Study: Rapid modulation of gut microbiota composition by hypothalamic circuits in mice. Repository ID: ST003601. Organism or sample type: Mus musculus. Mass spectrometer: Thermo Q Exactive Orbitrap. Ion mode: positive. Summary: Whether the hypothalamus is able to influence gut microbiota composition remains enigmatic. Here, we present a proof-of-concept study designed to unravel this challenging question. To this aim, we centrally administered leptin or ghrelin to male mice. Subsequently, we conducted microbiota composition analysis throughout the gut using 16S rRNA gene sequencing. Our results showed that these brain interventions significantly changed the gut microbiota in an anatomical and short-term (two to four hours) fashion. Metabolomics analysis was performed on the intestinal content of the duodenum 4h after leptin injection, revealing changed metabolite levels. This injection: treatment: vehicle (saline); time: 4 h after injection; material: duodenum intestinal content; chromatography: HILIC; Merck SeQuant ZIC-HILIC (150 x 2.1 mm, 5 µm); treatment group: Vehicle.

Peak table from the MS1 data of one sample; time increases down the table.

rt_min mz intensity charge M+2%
3.65 690.506 4.7e5 1 11
3.65 343.197 4.0e5 - -
3.65 60.045 3.8e5 - -
3.65 384.144 3.2e5 1 -
3.65 718.537 3.1e5 1 -
3.65 140.071 2.6e5 - -
3.65 289.227 2.1e5 - -
3.65 615.349 1.4e5 1 -
3.65 424.357 1.4e5 - -
3.65 486.292 1.3e5 1 -
3.65 326.207 1.1e5 - -
3.65 393.151 1.1e5 - -
3.65 331.161 1.1e5 - -
3.65 470.297 1.0e5 - -
3.65 504.207 9.2e4 - -
3.65 144.175 8.5e4 - -
3.65 286.139 8.0e4 - -
3.65 148.035 7.4e4 - -
3.65 305.080 6.2e4 - -
3.65 215.154 6.1e4 - -
3.65 295.180 5.4e4 - -
3.65 217.133 4.8e4 - -
3.65 108.081 3.9e4 - -
3.65 103.095 3.8e4 - -
3.65 148.097 3.7e4 - -
3.65 178.159 3.6e4 - -
3.71 133.061 1.5e6 - -
3.71 200.237 5.8e5 - -
3.71 234.079 4.3e5 - -
3.71 647.339 4.2e5 1 -
3.71 125.096 4.1e5 - -
3.71 115.050 2.8e5 - -
3.71 131.016 2.3e5 - -
3.71 194.117 1.7e5 - -
3.71 412.357 1.6e5 1 -
3.71 154.123 1.6e5 - -
3.71 428.352 1.5e5 - -
3.71 154.046 1.1e5 - -
3.71 227.154 9.8e4 - -
3.71 154.061 9.5e4 - -
3.71 257.113 9.0e4 - -
3.71 103.955 8.5e4 - -
3.71 276.138 7.8e4 - -
3.71 102.037 6.1e4 - -
3.71 196.133 5.5e4 - -
3.71 151.046 5.1e4 - -
3.71 392.315 4.4e4 - -
3.71 651.346 4.2e4 - -
3.71 105.953 3.8e4 - -
3.76 430.404 1.7e6 1 -
3.76 182.190 7.9e5 - -
3.76 152.107 1.9e5 - -
3.82 416.388 7.3e5 1 -
3.82 286.176 5.2e5 1 -
3.82 306.111 3.9e5 1 -
3.82 210.128 3.7e5 - -
3.82 498.324 2.2e5 1 -
3.82 205.170 1.8e5 - -
3.82 179.154 1.8e5 - -
3.82 192.138 5.2e4 - -
3.82 201.139 5.2e4 - -
3.82 220.169 5.0e4 - -
3.82 659.482 5.0e4 2 -
3.82 427.255 4.2e4 - -
3.82 198.128 4.1e4 - -
3.82 203.154 3.7e4 - -
3.87 175.126 1.4e6 - -
3.87 464.282 1.1e6 1 4
3.87 349.248 4.0e5 - -
3.87 414.234 1.7e5 - -
3.87 257.165 1.6e5 - -
3.87 237.196 1.2e5 - -
3.87 316.186 1.1e5 - -
3.87 369.214 7.9e4 - -
3.87 456.368 6.5e4 - -
3.87 164.143 6.3e4 - -
3.87 407.192 6.2e4 - -
3.87 401.279 5.4e4 - -
3.87 358.197 3.8e4 - -
3.93 269.164 1.5e5 - -
3.93 176.143 1.4e5 - -
3.93 155.154 1.3e5 - -
3.93 403.201 1.3e5 - -
3.93 186.222 1.1e5 - -
3.93 372.347 1.0e5 - -
3.93 183.076 8.8e4 - -
3.93 218.165 8.5e4 - -
3.93 389.184 5.2e4 - -
3.93 442.229 5.1e4 - -
3.93 175.123 4.7e4 - -
3.93 316.150 4.4e4 - -
3.93 334.143 3.8e4 - -
3.93 550.340 3.8e4 - -
3.98 226.122 1.7e6 1 -
3.98 482.293 7.7e5 1 -
3.98 216.084 3.2e5 - -
3.98 144.065 1.7e5 - -
3.98 222.185 1.6e5 - -
3.98 220.100 1.4e5 - -
3.98 211.108 1.1e5 - -
3.98 403.164 1.1e5 - -
3.98 279.206 9.6e4 - -
3.98 442.266 9.4e4 - -
3.98 350.138 9.3e4 - -
3.98 548.325 5.8e4 - -
3.98 334.237 5.3e4 - -
4.04 173.132 8.3e5 - -
4.04 196.112 8.1e5 - -
4.04 122.096 6.1e5 1 -
4.04 580.243 2.5e5 1 -
4.04 414.321 2.1e5 1 -
4.04 165.139 2.0e5 - -
4.04 131.085 1.6e5 - -
4.04 180.138 1.5e5 - -
4.04 312.289 6.1e4 - -
4.04 393.310 5.5e4 - -
4.04 400.342 5.1e4 - -
4.04 129.331 4.9e4 - -
4.04 545.293 4.8e4 - -
4.09 142.159 1.6e5 - -
4.09 517.362 1.4e5 - -
4.09 184.112 8.2e4 - -
4.09 315.264 4.3e4 - -
4.09 517.382 4.2e4 - -
4.14 191.154 4.7e5 - -
4.14 446.400 3.3e5 1 -
4.14 188.201 3.3e5 - -
4.14 194.154 1.8e5 - -
4.14 227.139 1.6e5 - -
4.14 243.149 6.6e4 - -
4.14 534.356 5.2e4 - -
4.20 444.383 9.2e5 1 -
4.20 162.128 4.4e5 - -
4.20 204.149 1.1e5 - -
4.20 502.310 1.1e5 - -
4.20 104.053 1.0e5 - -
4.20 187.123 9.9e4 - -
4.20 178.123 8.8e4 - -
4.20 329.181 8.4e4 - -
4.20 208.170 6.9e4 - -
4.20 293.186 5.9e4 - -
4.20 240.195 5.3e4 - -
4.25 118.086 1.0e6 - -
4.25 414.336 5.8e5 1 -
4.25 312.191 5.6e5 1 -
4.25 496.272 3.9e5 1 -
4.25 442.367 3.3e5 1 -
4.25 229.118 3.0e5 - -
4.25 247.129 2.7e5 - -
4.25 514.283 2.4e5 - -
4.25 298.310 1.8e5 - -
4.25 432.383 1.5e5 - -
4.25 503.316 1.2e5 - -
4.25 359.192 1.1e5 - -
4.25 81.042 1.1e5 - -
4.25 412.305 1.1e5 - -
4.25 375.187 1.0e5 - -
4.25 196.170 8.8e4 - -
4.25 387.187 8.6e4 - -
4.25 661.318 6.5e4 - -
4.25 100.039 6.1e4 - -
4.25 95.057 5.6e4 - -
4.25 332.298 5.5e4 - -
4.25 244.081 5.4e4 - -
4.25 144.081 3.9e4 - -
4.25 181.133 3.7e4 - -
4.31 100.076 8.9e5 - -
4.31 515.315 6.7e5 1 -
4.31 284.294 6.2e5 - -
4.31 158.100 1.2e5 - -
4.31 226.143 9.8e4 - -
4.31 261.108 6.7e4 - -
4.31 326.305 5.4e4 - -
4.36 534.309 7.5e5 - -
4.36 82.048 6.5e5 - -
4.36 767.400 5.2e5 1 -
4.36 268.092 5.0e5 - -
4.36 781.379 5.0e5 - -
4.36 320.160 2.7e5 - -
4.36 270.278 1.2e5 - -
4.36 497.304 7.4e4 - -
4.36 478.261 5.5e4 - -
4.36 81.025 5.0e4 - -
4.36 163.123 4.7e4 - -
4.36 188.092 4.7e4 - -
4.36 85.061 4.4e4 - -
4.41 84.081 1.5e6 - -
4.41 269.101 1.1e6 - -
4.41 138.042 9.1e5 - -
4.41 160.169 8.5e5 1 -
4.41 121.040 6.0e5 - -
4.41 60.045 4.0e5 - -
4.41 170.074 3.9e5 - -
4.41 430.367 3.4e5 1 -
4.41 67.042 3.3e5 - -
4.41 155.107 2.8e5 - -
4.41 83.040 2.4e5 - -
4.41 67.025 2.3e5 - -
4.41 312.130 1.8e5 - -
4.41 166.072 1.7e5 - -
